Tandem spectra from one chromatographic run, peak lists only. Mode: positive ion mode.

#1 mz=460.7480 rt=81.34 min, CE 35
Ion m/z, intensity
358.297, 10
361.365, 11
363.389, 10
397.279, 100
398.485, 20
403.433, 9
411.414, 14
414.349, 23
415.687, 19
418.506, 14
424.278, 29
425.297, 15
441.198, 21
442.318, 95
443.283, 72
443.929, 10
450.877, 10
451.519, 14

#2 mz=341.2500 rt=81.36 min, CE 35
Ion m/z, intensity
107.081, 1
109.046, 3
121.032, 3
123.156, 1
135.000, 4
147.038, 2
149.133, 2
161.058, 2
175.001, 1
189.127, 1
203.173, 1
217.198, 2
231.074, 2
245.250, 2
247.266, 6
299.232, 1
305.306, 3
323.265, 100

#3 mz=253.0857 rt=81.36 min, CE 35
Ion m/z, intensity
123.083, 3
129.071, 5
147.069, 5
151.023, 100
152.098, 5
157.018, 4
161.210, 10
165.178, 4
167.156, 9
168.969, 3
176.926, 4
183.142, 6
195.025, 16
209.204, 5
217.129, 13
225.109, 11
235.113, 34
238.066, 16

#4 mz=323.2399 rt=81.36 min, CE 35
Ion m/z, intensity
107.026, 11
120.982, 12
135.080, 17
149.150, 14
152.932, 11
157.131, 10
161.092, 12
169.021, 15
183.011, 15
197.213, 10
211.097, 11
235.248, 11
239.100, 12
267.235, 11
277.222, 10
281.258, 20
287.326, 18
305.247, 100

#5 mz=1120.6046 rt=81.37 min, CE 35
Ion m/z, intensity
340.046, 21
646.062, 46
755.733, 87
773.889, 32
784.791, 28
838.891, 38
857.908, 67
860.499, 35
910.857, 25
922.477, 71
990.219, 31
1022.948, 91
1083.923, 44
1102.928, 61
1103.758, 32
1105.496, 21
1111.145, 100
1118.402, 34

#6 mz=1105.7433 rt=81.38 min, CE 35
Ion m/z, intensity
390.393, 30
561.867, 17
564.470, 14
588.809, 15
619.952, 30
701.706, 20
740.083, 18
775.572, 66
798.013, 23
803.203, 16
823.910, 19
824.858, 20
851.850, 49
854.129, 97
906.760, 100
1086.958, 15
1087.764, 46
1088.396, 33

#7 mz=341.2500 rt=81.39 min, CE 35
Ion m/z, intensity
107.081, 1
109.071, 2
121.059, 3
135.138, 3
146.999, 2
149.128, 2
161.111, 2
175.139, 1
186.993, 1
189.034, 1
203.043, 1
217.166, 2
231.262, 2
245.229, 2
247.182, 4
299.180, 2
305.258, 2
323.250, 100

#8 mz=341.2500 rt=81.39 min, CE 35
Ion m/z, intensity
109.012, 3
120.948, 2
135.058, 2
145.020, 1
149.059, 1
151.099, 2
163.065, 1
171.034, 1
232.148, 1
248.277, 1
297.171, 1
307.264, 8
324.308, 47
325.294, 100

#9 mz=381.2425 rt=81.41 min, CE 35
Ion m/z, intensity
336.230, 1
341.147, 2
363.315, 100
364.401, 41
365.314, 2
372.786, 3

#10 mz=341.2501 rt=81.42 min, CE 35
Ion m/z, intensity
109.109, 2
121.077, 3
123.056, 1
135.115, 4
146.988, 2
149.098, 2
160.947, 3
163.082, 1
173.055, 1
175.016, 1
189.119, 1
217.087, 2
231.198, 2
245.187, 1
247.305, 5
299.199, 1
305.346, 3
323.277, 100

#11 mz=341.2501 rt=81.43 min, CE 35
Ion m/z, intensity
109.042, 3
121.054, 1
135.012, 2
144.923, 1
146.993, 1
149.049, 1
159.022, 1
173.132, 1
175.125, 1
185.141, 1
232.133, 1
247.238, 3
248.176, 2
249.218, 1
306.306, 1
307.254, 6
324.324, 43
325.332, 100

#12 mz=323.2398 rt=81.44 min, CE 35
Ion m/z, intensity
109.060, 15
121.074, 15
135.074, 19
149.159, 26
163.068, 16
169.001, 13
171.124, 11
181.147, 12
183.112, 19
195.108, 13
197.159, 14
245.191, 32
247.271, 41
267.212, 11
281.251, 12
287.259, 15
295.306, 15
305.346, 100

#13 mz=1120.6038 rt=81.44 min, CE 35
Ion m/z, intensity
695.721, 16
773.737, 16
790.214, 36
858.080, 39
901.875, 33
904.167, 99
941.970, 65
966.726, 41
990.309, 100
1047.813, 86
1061.909, 40
1066.172, 37
1076.462, 9
1102.386, 26

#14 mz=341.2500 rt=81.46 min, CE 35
Ion m/z, intensity
109.042, 2
111.064, 1
121.149, 1
123.072, 2
135.138, 2
149.185, 1
151.159, 1
159.110, 1
160.924, 1
217.257, 1
247.260, 3
296.369, 2
301.285, 1
307.355, 6
311.261, 1
323.182, 1
325.319, 100
334.163, 1

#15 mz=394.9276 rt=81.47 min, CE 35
Ion m/z, intensity
199.015, 2
254.926, 5
267.140, 3
295.185, 3
297.315, 4
318.211, 1
321.053, 2
333.317, 2
335.262, 3
336.840, 3
338.270, 1
341.402, 4
353.192, 3
353.946, 2
366.360, 3
376.145, 20
377.306, 100
382.901, 1

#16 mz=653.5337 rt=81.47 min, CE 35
Ion m/z, intensity
309.365, 4
323.361, 8
371.660, 3
389.329, 4
401.338, 6
403.235, 3
406.747, 3
435.354, 3
513.035, 3
555.253, 3
588.984, 4
599.706, 5
607.397, 3
617.713, 7
623.328, 9
634.786, 30
635.692, 100
636.545, 6

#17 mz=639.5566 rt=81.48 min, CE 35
Ion m/z, intensity
254.986, 6
301.227, 5
313.056, 10
348.686, 6
371.032, 17
387.272, 11
389.446, 26
391.346, 6
420.378, 5
437.208, 6
520.445, 11
544.302, 7
551.579, 7
583.537, 8
610.777, 11
611.544, 11
621.381, 100
622.485, 33

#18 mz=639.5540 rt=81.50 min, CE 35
Ion m/z, intensity
255.084, 12
369.202, 6
371.265, 9
387.206, 13
388.248, 5
389.309, 17
406.760, 21
408.230, 5
523.059, 5
544.268, 7
553.499, 6
593.253, 11
603.284, 9
607.245, 5
611.629, 9
620.801, 15
621.452, 100
622.270, 14

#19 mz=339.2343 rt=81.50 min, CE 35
Ion m/z, intensity
105.033, 3
119.027, 3
130.986, 3
133.098, 6
171.030, 5
173.072, 4
185.104, 5
209.142, 3
213.206, 5
227.253, 3
245.208, 9
257.267, 5
281.127, 4
293.244, 4
297.298, 6
298.201, 3
311.219, 12
321.319, 100

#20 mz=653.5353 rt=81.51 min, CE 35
Ion m/z, intensity
265.194, 4
387.149, 3
401.477, 3
403.286, 3
443.299, 3
578.971, 2
579.913, 2
580.843, 2
591.642, 3
595.531, 4
607.314, 4
617.081, 3
620.777, 6
624.937, 3
631.602, 2
634.951, 22
635.700, 100
643.938, 4

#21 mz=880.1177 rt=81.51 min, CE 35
Ion m/z, intensity
462.027, 45
597.437, 27
604.231, 31
605.335, 17
636.701, 33
769.004, 17
771.313, 23
815.567, 48
831.880, 23
841.469, 19
843.150, 25
854.476, 28
857.443, 29
858.734, 35
861.609, 100
862.560, 17
871.310, 27
875.655, 17

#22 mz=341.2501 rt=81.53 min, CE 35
Ion m/z, intensity
106.987, 2
109.074, 3
121.038, 5
135.096, 4
147.051, 4
149.133, 3
161.010, 4
175.146, 3
189.160, 3
203.031, 3
217.057, 3
231.142, 3
245.205, 2
248.199, 3
305.346, 3
314.301, 12
323.314, 100
324.295, 79

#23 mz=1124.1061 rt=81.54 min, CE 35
Ion m/z, intensity
504.362, 13
678.159, 10
753.747, 8
758.809, 8
764.574, 17
779.374, 100
804.150, 10
842.004, 9
889.613, 16
921.379, 7
952.051, 20
988.688, 84
992.162, 94
1039.060, 14
1085.568, 17
1105.530, 9
1107.236, 19
1119.343, 22

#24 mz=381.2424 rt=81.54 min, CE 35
Ion m/z, intensity
321.331, 1
324.293, 1
341.147, 2
353.125, 2
363.326, 100
364.293, 37
365.191, 3

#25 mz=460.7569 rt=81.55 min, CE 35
Ion m/z, intensity
193.054, 9
207.246, 8
318.229, 8
379.444, 9
386.092, 9
388.695, 8
393.057, 19
397.258, 40
404.285, 12
414.118, 22
415.283, 15
419.363, 9
424.262, 20
433.125, 14
441.333, 10
442.394, 100
443.230, 71
451.397, 21

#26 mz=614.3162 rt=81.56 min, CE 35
Ion m/z, intensity
181.081, 18
266.882, 20
294.191, 22
381.294, 19
453.243, 17
509.497, 65
532.759, 17
539.260, 19
548.901, 26
567.637, 31
568.649, 29
579.174, 24
583.997, 24
595.571, 100
596.421, 94
597.255, 54
603.816, 24
605.056, 56

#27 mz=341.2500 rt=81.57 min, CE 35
Ion m/z, intensity
108.970, 3
121.038, 5
123.083, 2
135.162, 4
147.112, 3
149.171, 2
161.003, 3
173.101, 2
175.008, 3
203.111, 2
217.127, 4
231.133, 3
245.242, 2
247.267, 7
305.276, 3
314.389, 11
323.280, 100
324.311, 79

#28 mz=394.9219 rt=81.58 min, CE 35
Ion m/z, intensity
237.102, 2
240.160, 2
301.271, 5
302.306, 3
304.189, 3
324.282, 3
335.300, 3
337.349, 4
341.309, 3
348.240, 8
351.138, 2
359.276, 3
376.253, 14
377.270, 100
378.289, 2
379.403, 2
385.299, 2
386.367, 5

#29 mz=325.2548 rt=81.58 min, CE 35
Ion m/z, intensity
109.048, 3
123.149, 2
131.068, 3
143.065, 3
145.048, 3
157.045, 4
169.201, 3
171.059, 3
183.117, 3
185.155, 3
211.097, 3
247.234, 14
267.133, 3
268.176, 23
269.163, 100
289.161, 3
297.334, 3
307.249, 36

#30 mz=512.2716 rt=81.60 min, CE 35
Ion m/z, intensity
241.080, 17
311.291, 13
377.909, 16
381.322, 15
383.324, 19
390.058, 13
424.324, 23
431.065, 37
456.020, 12
466.734, 44
468.262, 11
470.834, 13
477.322, 17
480.971, 26
491.966, 18
493.551, 65
494.293, 100
495.406, 61

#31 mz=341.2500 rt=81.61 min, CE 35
Ion m/z, intensity
108.998, 3
121.052, 5
135.071, 5
146.999, 3
149.086, 3
161.071, 3
173.124, 2
175.089, 3
203.101, 2
217.154, 3
231.143, 3
245.177, 2
247.259, 6
299.252, 2
305.245, 2
306.360, 2
323.296, 100
324.325, 73

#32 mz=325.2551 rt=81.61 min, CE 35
Ion m/z, intensity
95.104, 3
109.100, 3
123.137, 2
131.102, 3
135.081, 3
145.052, 3
157.063, 3
168.937, 3
171.049, 4
185.146, 4
211.111, 3
213.222, 3
247.221, 16
255.214, 2
268.201, 24
269.239, 100
289.325, 3
307.226, 44

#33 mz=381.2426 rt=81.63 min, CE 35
Ion m/z, intensity
321.286, 1
335.317, 2
362.269, 2
363.315, 100
371.770, 1

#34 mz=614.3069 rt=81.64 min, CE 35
Ion m/z, intensity
316.390, 9
335.278, 11
383.249, 12
439.485, 8
463.956, 14
483.306, 9
506.085, 13
509.309, 9
555.563, 21
556.257, 9
567.663, 13
568.550, 13
577.905, 19
579.567, 14
582.084, 17
595.177, 30
596.290, 100
597.321, 31

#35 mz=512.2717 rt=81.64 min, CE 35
Ion m/z, intensity
340.259, 8
362.781, 10
384.144, 18
391.288, 8
438.851, 25
452.496, 12
454.348, 15
466.298, 18
469.333, 12
488.782, 15
490.170, 12
491.084, 14
492.130, 16
493.984, 100
494.924, 13
495.680, 9
502.833, 28
503.714, 10

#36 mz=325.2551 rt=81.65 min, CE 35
Ion m/z, intensity
95.118, 3
109.069, 4
130.930, 3
135.153, 3
143.071, 3
157.001, 7
171.054, 6
181.116, 3
184.977, 3
197.164, 3
213.172, 4
225.105, 4
247.300, 16
249.290, 4
268.151, 28
269.200, 100
289.287, 3
307.249, 44

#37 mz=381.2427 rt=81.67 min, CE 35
Ion m/z, intensity
335.339, 1
363.283, 100
371.260, 2
371.864, 2

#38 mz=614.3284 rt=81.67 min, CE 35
Ion m/z, intensity
219.120, 20
308.825, 10
417.826, 12
439.657, 9
464.212, 12
553.587, 9
567.449, 11
568.517, 40
581.953, 38
590.834, 28
592.050, 9
595.476, 84
596.441, 100
597.256, 21
598.103, 10
601.971, 10
603.823, 20
612.080, 9

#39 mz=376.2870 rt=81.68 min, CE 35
Ion m/z, intensity
235.121, 15
276.889, 11
292.285, 20
302.350, 13
312.955, 37
313.731, 25
317.308, 16
330.174, 22
331.222, 24
334.357, 34
335.208, 35
341.191, 49
348.184, 28
352.412, 30
355.828, 25
357.855, 100
358.988, 62
368.168, 13

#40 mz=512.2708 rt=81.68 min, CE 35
Ion m/z, intensity
339.279, 21
390.324, 13
390.948, 16
400.309, 19
412.421, 23
452.370, 27
453.492, 33
466.353, 37
468.448, 13
475.375, 21
476.376, 17
484.254, 14
485.394, 19
493.534, 81
494.437, 100
495.241, 38
502.730, 17
504.041, 29

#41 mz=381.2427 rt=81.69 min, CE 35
Ion m/z, intensity
133.073, 1
321.204, 1
336.302, 2
339.080, 1
340.155, 1
341.189, 2
346.303, 2
354.237, 2
362.169, 1
363.299, 100
364.396, 44
365.450, 2

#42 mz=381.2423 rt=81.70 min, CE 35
Ion m/z, intensity
305.296, 1
351.198, 1
363.246, 100

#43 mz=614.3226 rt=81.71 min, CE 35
Ion m/z, intensity
223.089, 11
309.169, 23
407.674, 15
483.347, 13
489.650, 9
552.317, 8
555.424, 13
557.405, 9
567.673, 42
568.380, 21
569.680, 9
572.370, 8
578.754, 18
591.240, 19
595.223, 49
596.441, 100
597.404, 29
605.659, 10

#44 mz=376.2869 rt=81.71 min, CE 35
Ion m/z, intensity
166.096, 12
225.970, 11
252.243, 11
257.000, 12
263.048, 13
272.155, 12
305.282, 11
317.224, 16
318.883, 17
327.384, 61
329.131, 12
330.359, 22
331.403, 31
333.044, 26
335.070, 28
338.147, 34
358.436, 100
359.390, 65

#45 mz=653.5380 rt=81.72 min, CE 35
Ion m/z, intensity
247.217, 5
322.963, 5
346.113, 2
387.222, 3
403.237, 3
435.225, 4
453.516, 3
565.640, 2
601.624, 3
617.911, 4
621.624, 2
622.928, 3
625.970, 3
629.933, 5
634.047, 3
635.575, 100
636.805, 2
645.171, 2

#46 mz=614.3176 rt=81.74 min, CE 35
Ion m/z, intensity
213.080, 10
331.314, 8
395.767, 9
425.477, 8
429.376, 8
492.230, 11
508.916, 14
515.430, 10
552.871, 8
567.526, 31
576.231, 8
578.966, 12
581.532, 10
591.562, 9
595.583, 100
596.513, 61
597.261, 50
604.792, 13

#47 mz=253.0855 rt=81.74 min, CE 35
Ion m/z, intensity
104.997, 7
109.088, 7
128.949, 12
151.032, 100
151.986, 9
161.105, 11
175.166, 10
176.988, 7
179.148, 15
195.031, 9
197.096, 16
211.082, 7
212.006, 9
217.165, 9
225.203, 18
234.212, 9
235.117, 66
238.189, 21

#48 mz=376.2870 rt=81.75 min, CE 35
Ion m/z, intensity
113.014, 29
187.983, 22
189.024, 27
214.181, 26
272.918, 23
296.347, 26
304.310, 39
321.260, 40
327.322, 45
330.349, 35
331.356, 58
335.413, 69
341.258, 100
348.058, 36
352.768, 36
359.346, 86
360.302, 43
366.911, 96

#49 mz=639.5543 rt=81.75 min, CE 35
Ion m/z, intensity
256.014, 7
359.148, 9
369.262, 9
371.320, 26
387.400, 15
405.258, 8
406.867, 19
428.908, 11
467.385, 9
493.450, 10
579.389, 12
580.619, 7
581.550, 7
611.623, 21
620.924, 68
621.530, 100
622.290, 19
629.815, 9

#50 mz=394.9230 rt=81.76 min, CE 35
Ion m/z, intensity
241.197, 4
283.218, 6
294.174, 4
297.870, 3
301.318, 7
319.331, 4
333.408, 4
336.705, 3
341.286, 5
348.339, 15
349.210, 7
353.203, 3
354.028, 3
358.426, 4
367.253, 4
376.311, 30
377.296, 100
380.241, 5

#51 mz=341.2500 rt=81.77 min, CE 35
Ion m/z, intensity
107.011, 1
109.094, 2
121.051, 3
135.108, 4
147.025, 3
149.099, 3
161.089, 2
175.104, 1
187.137, 1
189.162, 1
203.117, 2
217.122, 2
231.107, 2
245.284, 1
247.199, 7
299.295, 1
305.320, 3
323.256, 100

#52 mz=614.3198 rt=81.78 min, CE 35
Ion m/z, intensity
333.225, 9
335.408, 17
345.363, 10
371.307, 8
423.479, 16
441.363, 9
509.451, 16
515.481, 10
525.629, 18
567.677, 29
572.834, 13
578.302, 11
579.132, 8
582.132, 29
584.380, 10
595.748, 100
596.419, 92
597.486, 23

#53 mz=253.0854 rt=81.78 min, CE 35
Ion m/z, intensity
94.978, 5
123.100, 6
129.080, 9
140.950, 4
151.054, 100
152.103, 8
175.096, 9
182.057, 4
193.208, 4
195.057, 8
197.143, 13
209.160, 6
210.966, 10
224.053, 5
225.122, 17
235.183, 56
237.991, 18
239.083, 6

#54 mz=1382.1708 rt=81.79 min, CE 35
Ion m/z, intensity
607.859, 68
723.680, 62
1058.159, 64
1071.045, 30
1129.925, 100
1263.583, 44
1363.927, 44

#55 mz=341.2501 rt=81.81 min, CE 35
Ion m/z, intensity
107.099, 1
109.016, 2
121.017, 3
123.034, 1
135.100, 5
147.033, 3
149.060, 3
160.986, 2
175.103, 2
189.124, 1
217.149, 2
231.149, 2
243.240, 1
245.264, 1
247.246, 5
299.262, 2
305.296, 3
323.286, 100

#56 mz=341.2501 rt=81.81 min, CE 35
Ion m/z, intensity
109.030, 2
121.093, 1
123.083, 1
135.079, 2
137.112, 1
149.091, 1
161.072, 1
163.196, 1
175.105, 1
247.297, 2
248.289, 2
282.245, 1
296.311, 2
301.282, 1
307.320, 8
314.388, 12
324.307, 46
325.332, 100

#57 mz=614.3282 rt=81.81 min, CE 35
Ion m/z, intensity
254.934, 10
327.377, 11
331.122, 16
353.030, 10
361.317, 15
365.279, 9
423.387, 14
435.711, 10
469.655, 11
517.552, 12
567.803, 22
569.523, 21
578.546, 25
582.373, 24
587.682, 44
595.485, 40
596.363, 100
597.007, 13

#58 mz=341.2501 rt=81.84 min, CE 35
Ion m/z, intensity
109.045, 3
121.072, 4
123.110, 1
135.094, 4
142.939, 1
147.025, 2
149.119, 3
151.084, 1
161.007, 1
175.137, 1
187.052, 2
189.027, 1
203.089, 2
217.149, 3
231.085, 2
247.286, 6
299.289, 2
323.257, 100

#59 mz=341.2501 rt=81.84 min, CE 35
Ion m/z, intensity
109.077, 1
111.076, 1
121.072, 1
123.115, 2
135.098, 2
137.083, 1
144.933, 1
149.128, 2
185.067, 1
273.206, 1
307.343, 5
324.307, 39
325.284, 100

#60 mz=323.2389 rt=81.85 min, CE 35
Ion m/z, intensity
107.042, 12
109.025, 12
121.122, 21
135.116, 12
143.069, 12
149.180, 19
157.001, 12
163.163, 20
169.096, 18
183.018, 26
197.151, 15
227.218, 11
235.197, 13
245.217, 39
247.306, 34
267.196, 12
295.194, 14
305.354, 100

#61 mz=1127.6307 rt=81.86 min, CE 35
Ion m/z, intensity
529.579, 100
583.831, 43
845.710, 60
907.265, 75
927.130, 22
953.557, 54
1072.333, 24
1110.056, 57
1121.211, 22

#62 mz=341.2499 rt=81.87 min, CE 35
Ion m/z, intensity
120.972, 1
122.882, 2
135.004, 2
149.072, 1
151.114, 1
163.084, 1
185.106, 1
189.160, 1
247.261, 2
248.225, 2
249.181, 1
296.369, 3
297.364, 1
307.382, 6
315.372, 3
324.337, 46
325.289, 100

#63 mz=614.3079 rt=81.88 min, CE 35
Ion m/z, intensity
371.257, 9
391.401, 9
393.324, 22
481.843, 13
539.381, 15
553.238, 11
557.454, 13
558.582, 12
559.979, 11
567.921, 14
569.402, 10
571.718, 12
585.065, 17
585.784, 13
595.584, 68
596.495, 100
597.460, 10
605.041, 37

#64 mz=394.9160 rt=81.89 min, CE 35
Ion m/z, intensity
173.122, 3
223.093, 5
246.975, 4
282.176, 5
297.327, 3
302.359, 2
313.264, 2
323.318, 3
330.316, 4
335.389, 6
337.377, 5
338.214, 4
341.177, 8
349.430, 5
353.250, 3
354.279, 5
367.275, 6
377.393, 100

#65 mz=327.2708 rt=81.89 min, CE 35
Ion m/z, intensity
132.954, 4
175.001, 4
187.172, 8
213.111, 4
215.135, 7
229.149, 7
249.295, 3
250.766, 8
252.966, 18
255.076, 3
269.318, 4
283.086, 5
286.327, 3
287.735, 9
293.261, 9
297.280, 5
309.335, 5
311.320, 100

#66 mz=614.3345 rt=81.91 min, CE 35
Ion m/z, intensity
328.887, 14
336.660, 13
362.218, 18
391.276, 10
469.312, 10
509.409, 13
520.997, 19
549.166, 11
567.733, 23
568.553, 10
573.164, 16
578.757, 17
581.822, 31
585.523, 20
595.487, 81
596.345, 100
597.311, 48
606.802, 12

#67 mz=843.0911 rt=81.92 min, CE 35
Ion m/z, intensity
406.449, 15
503.600, 16
529.996, 16
585.725, 15
615.228, 19
637.595, 47
692.942, 17
700.484, 25
730.940, 15
736.926, 17
781.685, 25
798.901, 16
805.550, 26
806.532, 24
807.346, 23
821.743, 25
824.535, 100
825.392, 19

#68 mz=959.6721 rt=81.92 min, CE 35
Ion m/z, intensity
456.358, 35
601.355, 32
609.501, 54
657.384, 33
671.452, 24
674.004, 23
751.405, 55
803.645, 47
825.413, 24
845.415, 22
854.691, 41
861.801, 31
870.139, 26
912.432, 24
913.735, 41
922.962, 52
930.987, 29
941.197, 100

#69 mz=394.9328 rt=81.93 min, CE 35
Ion m/z, intensity
173.184, 4
199.052, 5
269.322, 6
292.744, 6
297.361, 4
301.348, 11
309.364, 9
318.678, 5
337.279, 7
348.397, 20
349.262, 9
350.783, 8
353.766, 6
359.193, 6
367.436, 7
376.383, 38
377.323, 100
379.388, 4

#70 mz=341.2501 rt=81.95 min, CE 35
Ion m/z, intensity
109.018, 3
121.106, 4
123.136, 2
135.126, 5
147.009, 2
149.067, 4
161.036, 3
163.205, 2
175.128, 3
189.039, 2
217.159, 3
231.073, 4
245.180, 2
247.275, 6
296.352, 3
305.327, 3
323.283, 100
324.286, 67

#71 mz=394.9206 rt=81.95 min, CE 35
Ion m/z, intensity
199.231, 3
201.115, 3
221.136, 3
225.049, 3
255.265, 5
266.964, 3
301.296, 5
306.122, 6
313.363, 3
319.223, 3
333.816, 5
335.125, 4
337.332, 6
348.321, 13
349.344, 11
358.885, 5
367.399, 7
377.423, 100

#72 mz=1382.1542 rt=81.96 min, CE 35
Ion m/z, intensity
543.559, 78
785.951, 66
821.506, 38
844.139, 32
897.951, 100
913.984, 20
956.299, 22
1099.637, 59
1292.549, 51

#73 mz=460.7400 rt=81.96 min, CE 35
Ion m/z, intensity
193.059, 12
207.196, 11
309.920, 17
315.223, 17
397.285, 92
398.419, 17
414.267, 49
415.233, 17
416.239, 12
417.425, 11
418.863, 30
423.782, 12
425.314, 16
428.840, 21
432.681, 13
441.688, 11
442.373, 100
443.426, 80

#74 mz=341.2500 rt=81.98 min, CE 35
Ion m/z, intensity
107.117, 2
109.118, 3
120.977, 4
135.114, 5
147.074, 4
149.078, 4
160.961, 3
173.223, 2
175.085, 2
189.123, 2
203.088, 2
217.127, 3
231.184, 3
247.259, 6
305.268, 3
313.741, 2
323.281, 100
324.303, 64

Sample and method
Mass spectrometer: LTQ-FT (Thermo Fisher Scientific)
Run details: blank or medium control
Data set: LC-MS analysis of parsley
Repository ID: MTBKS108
